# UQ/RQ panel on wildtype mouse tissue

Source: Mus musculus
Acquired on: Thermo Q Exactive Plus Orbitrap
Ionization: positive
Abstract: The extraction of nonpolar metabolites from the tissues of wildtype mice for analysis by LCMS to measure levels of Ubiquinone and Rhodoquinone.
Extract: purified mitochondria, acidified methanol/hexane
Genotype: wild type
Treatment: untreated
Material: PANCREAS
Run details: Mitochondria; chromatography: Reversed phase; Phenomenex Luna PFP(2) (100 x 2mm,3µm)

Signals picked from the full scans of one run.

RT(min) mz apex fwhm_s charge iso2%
4.59 701.428 7.5e4 2 - -
4.59 888.666 7.3e4 3 - -
4.59 738.653 5.6e4 6 - -
4.59 685.572 4.1e4 4 - -
4.59 707.638 4.0e4 7 - -
4.59 674.590 3.1e4 4 - -
4.59 964.814 2.7e4 4 - -
4.59 717.411 2.6e4 2 1 -
4.59 653.615 2.3e4 7 - -
4.59 979.798 2.2e4 7 - -
4.60 764.678 7.4e4 6 - -
4.60 662.442 5.6e4 2 - -
4.60 924.647 5.0e4 3 - -
4.60 908.758 5.0e4 6 - -
4.60 871.697 4.2e4 5 - -
4.60 827.697 3.4e4 4 - -
4.60 731.423 3.2e4 3 - -
4.60 909.744 3.1e4 9 - -
4.60 886.677 2.8e4 4 - -
4.60 928.732 2.7e4 4 - -
4.60 942.823 2.3e4 4 - -
4.60 807.691 2.2e4 4 - -
4.61 956.866 7.8e4 4 1 -
4.61 641.572 6.9e4 4 - -
4.61 866.737 6.4e4 9 - -
4.61 921.837 4.4e4 2 - -
4.61 735.524 3.4e4 5 - -
4.61 670.430 3.4e4 3 - -
4.61 635.450 2.7e4 6 - -
4.62 608.573 7.1e4 6 1 -
4.62 812.641 6.7e4 4 - -
4.62 650.615 5.4e4 4 1 94
4.62 868.753 5.3e4 4 - -
4.62 611.460 5.2e4 4 - -
4.62 737.501 4.9e4 2 - -
4.62 841.697 3.3e4 4 - -
4.62 865.744 2.6e4 7 - -
4.63 822.716 7.5e4 5 1 -
4.63 738.494 7.3e4 4 - -
4.63 769.473 4.4e4 4 - -
4.63 808.564 3.5e4 4 - -
4.63 689.634 3.3e4 5 1 -
4.63 890.731 3.2e4 4 - -
4.64 816.627 7.5e4 4 - -
4.64 817.619 4.4e4 6 - -
4.64 831.630 3.9e4 5 - -
4.64 671.590 3.3e4 4 - -
4.65 720.651 8.1e4 4 - -
4.65 636.571 7.9e4 2 - -
4.65 902.690 7.5e4 5 1 -
4.65 677.609 3.2e4 5 - -
4.66 800.627 7.3e4 2 - -
4.66 863.609 5.6e4 7 - -
4.66 746.648 4.6e4 3 - -
4.66 853.603 4.5e4 5 1 -
4.66 884.713 3.7e4 6 - -
4.66 913.718 3.6e4 2 - -
4.66 869.743 3.5e4 6 - -
4.66 912.726 3.3e4 5 - -
4.66 929.721 3.1e4 4 - -
4.66 821.707 2.8e4 4 - -
4.66 726.588 2.5e4 4 - -
4.66 748.674 2.2e4 3 - -
4.67 642.371 8.2e4 37 - -
4.67 920.716 7.2e4 6 1 -
4.67 935.744 5.4e4 4 - -
4.67 689.504 4.9e4 4 - -
4.67 716.554 4.0e4 7 - -
4.67 672.514 4.0e4 4 - -
4.68 676.612 8.1e4 4 - -
4.68 791.542 7.1e4 3 - -
4.68 634.453 7.1e4 43 - -
4.68 818.469 5.1e4 6 - -
4.68 798.521 3.4e4 2 - -
4.69 811.348 7.4e4 5 - -
4.69 810.360 7.1e4 5 - -
4.69 980.785 3.7e4 5 - -
4.70 708.766 7.6e4 5 - -
4.70 644.493 6.4e4 11 - -
4.70 850.380 3.8e4 4 - -
4.71 827.620 7.9e4 3 - -
4.71 662.897 7.8e4 4 - -
4.71 606.388 7.3e4 4 - -
4.71 713.434 6.8e4 3 - -
4.71 794.585 6.7e4 4 - -
4.71 664.822 6.6e4 3 - -
4.71 643.370 5.4e4 14 - -
4.71 670.413 5.3e4 4 - -
4.71 702.616 4.3e4 5 - -
4.71 756.344 4.2e4 3 - -
4.71 855.335 3.7e4 4 - -
4.71 851.375 3.4e4 3 - -
4.72 633.417 7.9e4 5 - -
4.72 770.567 7.6e4 4 - -
4.72 782.563 5.2e4 5 - -
4.72 787.599 4.2e4 6 - -
4.72 666.343 3.9e4 3 - -
4.72 865.580 3.7e4 8 - -
4.72 857.329 3.7e4 3 - -
4.72 612.513 3.5e4 5 - -
4.72 806.552 3.2e4 4 - -
4.72 702.519 3.0e4 3 - -
4.72 728.590 3.0e4 4 - -
4.73 681.677 7.6e4 5 - -
4.73 758.564 3.6e4 3 - -
4.73 716.530 3.1e4 6 - -
4.74 819.590 8.2e4 6 - -
4.74 744.551 7.9e4 6 - -
4.74 780.555 6.7e4 8 - -
4.74 734.658 6.2e4 6 1 -
4.75 936.767 6.7e4 2 - -
4.75 841.519 5.7e4 5 - -
4.75 810.566 5.4e4 10 - -
4.75 616.467 5.0e4 3 - -
4.75 707.494 4.4e4 8 - -
4.76 600.558 7.7e4 4 1 -
4.76 623.380 5.3e4 2 - -
4.76 863.628 4.3e4 8 - -
4.76 649.443 2.9e4 12 - -
4.77 633.587 6.2e4 4 - -
4.77 699.592 4.6e4 4 - -
4.77 913.711 3.9e4 2 - -
4.77 760.206 3.6e4 3 - -
4.77 609.506 3.0e4 4 - -
4.77 899.739 3.0e4 7 - -
4.78 658.606 7.7e4 4 - -
4.78 756.645 6.2e4 5 - -
4.78 722.657 5.6e4 7 - -
4.78 785.676 5.4e4 4 - -
4.78 613.477 5.1e4 4 - -
4.78 614.485 5.0e4 6 - -
4.78 816.651 4.6e4 10 - -
4.78 794.700 4.4e4 6 - -
4.78 689.519 4.0e4 5 1 -
4.78 846.633 3.5e4 3 - -
4.78 897.728 3.5e4 5 - -
4.78 959.742 3.3e4 9 - -
4.78 719.536 3.2e4 4 - -
4.78 752.667 2.2e4 7 - -
4.79 784.680 5.9e4 4 - -
4.79 806.730 4.6e4 8 - -
4.79 716.638 4.0e4 4 - -
4.79 894.751 3.9e4 5 - -
4.79 635.462 3.7e4 9 - -
4.79 652.620 3.3e4 4 - -
4.79 720.647 3.3e4 8 - -
4.79 915.717 3.2e4 3 - -
4.79 808.731 3.0e4 3 - -
4.79 898.747 2.8e4 10 - -
4.79 911.733 2.8e4 5 - -
4.79 946.758 2.7e4 4 - -
4.79 861.488 2.4e4 19 - -
4.79 910.751 2.3e4 6 - -
4.79 701.529 2.3e4 4 - -
4.79 867.721 2.3e4 7 - -
4.79 882.736 2.2e4 5 - -
4.79 821.723 2.2e4 4 - -
4.79 718.642 2.2e4 6 - -
4.80 625.478 7.3e4 4 1 -
4.80 703.540 6.0e4 9 - -
4.80 748.546 5.9e4 16 - -
4.80 628.387 5.8e4 3 - -
4.80 900.751 5.2e4 33 - -
4.80 778.701 5.0e4 6 - -
4.80 730.565 4.8e4 7 - -
4.80 798.451 4.6e4 2 - -
4.80 702.537 4.5e4 33 - -
4.80 742.487 4.5e4 2 - -
4.80 770.555 4.0e4 5 - -
4.80 895.735 3.8e4 9 - -
4.80 857.707 3.7e4 6 - -
4.80 742.635 3.4e4 5 - -
4.80 780.700 3.3e4 7 - -
4.80 693.659 3.1e4 11 - -
4.80 798.671 3.0e4 5 - -
4.80 724.650 2.8e4 17 - -
4.80 768.659 2.8e4 4 - -
4.80 797.663 2.5e4 5 - -
4.80 855.713 2.5e4 4 - -
4.80 765.530 2.4e4 6 - -
4.80 733.663 2.4e4 5 - -
4.80 806.567 2.3e4 10 - -
4.80 885.723 2.2e4 5 - -
4.81 646.387 7.9e4 4 - -
4.81 628.819 7.5e4 3 - -
4.81 686.563 5.7e4 4 - -
4.81 786.597 5.7e4 8 - -
4.81 749.537 5.6e4 8 - -
4.81 846.650 3.3e4 3 - -
4.81 726.560 3.1e4 4 - -
4.81 665.636 2.5e4 2 - -
4.81 840.564 2.4e4 8 - -
4.81 864.759 2.4e4 7 - -
4.82 655.632 6.8e4 4 - -
4.82 704.520 4.3e4 6 - -
4.82 772.635 2.4e4 5 - -
4.82 827.700 2.3e4 9 - -
4.83 694.494 6.7e4 4 - -
4.83 834.606 6.0e4 4 - -
4.83 705.517 4.5e4 8 - -
